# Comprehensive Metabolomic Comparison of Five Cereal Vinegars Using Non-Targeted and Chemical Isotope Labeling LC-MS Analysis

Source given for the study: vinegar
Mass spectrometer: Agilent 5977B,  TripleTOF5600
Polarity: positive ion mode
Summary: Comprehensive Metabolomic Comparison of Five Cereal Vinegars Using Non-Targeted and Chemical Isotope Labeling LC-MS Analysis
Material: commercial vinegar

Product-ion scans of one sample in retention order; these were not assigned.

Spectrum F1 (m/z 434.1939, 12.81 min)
strong (>30%): 72.0844 120.0843 142.0495 166.0797 167.1210 195.1109 334.1390 371.1142 388.1505 416.2481 434.1960
medium (5-30%): 223.1029 241.1175 275.1767 287.1309 299.1281 308.1295 371.1373

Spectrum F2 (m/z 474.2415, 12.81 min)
strong (>30%): 86.0951 186.1138 428.1909 430.1586 456.1541 456.2174
medium (5-30%): 115.0517 163.0877 168.0990 192.1047 214.1091 247.1392 254.1502 276.0834 294.1030 336.1141 412.1452 456.1783

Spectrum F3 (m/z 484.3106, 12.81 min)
strong (>30%): 183.1482 211.1418 282.1823 484.3088
medium (5-30%): 70.0654 86.0953 157.1310 185.1281 185.1393 213.1468 224.0916 251.1376 270.0835 311.1542 324.1754 395.2547 395.2780 466.2709

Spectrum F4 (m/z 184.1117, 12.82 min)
strong (>30%): 141.0692 167.0723 168.0796 169.0869 184.1108
medium (5-30%): 115.0538 127.0551 128.0604 139.0551 154.0638 156.0792 166.0639
weak (<5%): 78.0366 103.0560 140.0562 142.0754 151.0559 153.0576

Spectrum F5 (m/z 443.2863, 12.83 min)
strong (>30%): 86.0981 310.2145
medium (5-30%): 116.0716 126.0593 132.1041 171.0781 197.1295 214.1596 215.1408 229.1523 245.1875 266.1532 284.1607 294.1442 312.1562 328.2310 425.2374 425.2913

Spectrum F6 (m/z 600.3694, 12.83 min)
strong (>30%): 70.0670 186.1210 213.1224 214.1195 217.1377 263.1448 338.1496 360.1772 360.1952 360.2071 370.2046 452.2488 457.1884 485.1921 485.2174 554.2355 582.1981 582.2730

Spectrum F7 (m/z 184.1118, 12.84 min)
strong (>30%): 141.0686 167.0710 168.0789 169.0869 184.1106
medium (5-30%): 115.0539 127.0521 139.0528 142.0781 154.0638 156.0803 166.0724
weak (<5%): 92.0495 128.0557 140.0635 143.0703 153.0622 166.0587

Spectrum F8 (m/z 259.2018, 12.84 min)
strong (>30%): 69.0725 72.0824 86.0988 146.1167
medium (5-30%): 55.0595 115.0573 121.0683 143.8566 164.9619 168.0083 196.1309
weak (<5%): 81.0314

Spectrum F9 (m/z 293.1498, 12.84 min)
strong (>30%): 120.0813 166.0857
medium (5-30%): 91.0573 103.0562 131.0474 237.1159 293.1496
weak (<5%): 55.0555 65.0434 69.0751 77.0407 93.0662 100.0807 152.0579 162.0889 176.0692 201.0527 223.0965

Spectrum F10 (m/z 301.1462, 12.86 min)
strong (>30%): 139.0907 158.0991 176.1092 301.1464
medium (5-30%): 70.0691 81.0351 86.0980 91.0562 118.0686 119.0755 129.0700 143.0741 145.0823 186.0878 187.0922 201.1108 209.0857 210.1041

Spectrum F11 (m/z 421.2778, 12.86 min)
strong (>30%): 262.1790 262.1944 421.2841
medium (5-30%): 70.0671 116.0689 150.1108 163.1281 198.0895 265.0354 278.1978 308.2067 336.1074 337.2299 375.1690 390.1561 403.1129 403.1396 403.1953

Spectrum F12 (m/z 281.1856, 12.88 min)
strong (>30%): 70.0674 156.1379 281.1858
medium (5-30%): 69.0727 97.0666 138.1258 149.0190 151.0278 151.0434 153.1057 166.1217 181.1006 194.1186 253.1938
weak (<5%): 88.0748 121.1059 206.0792 217.0972
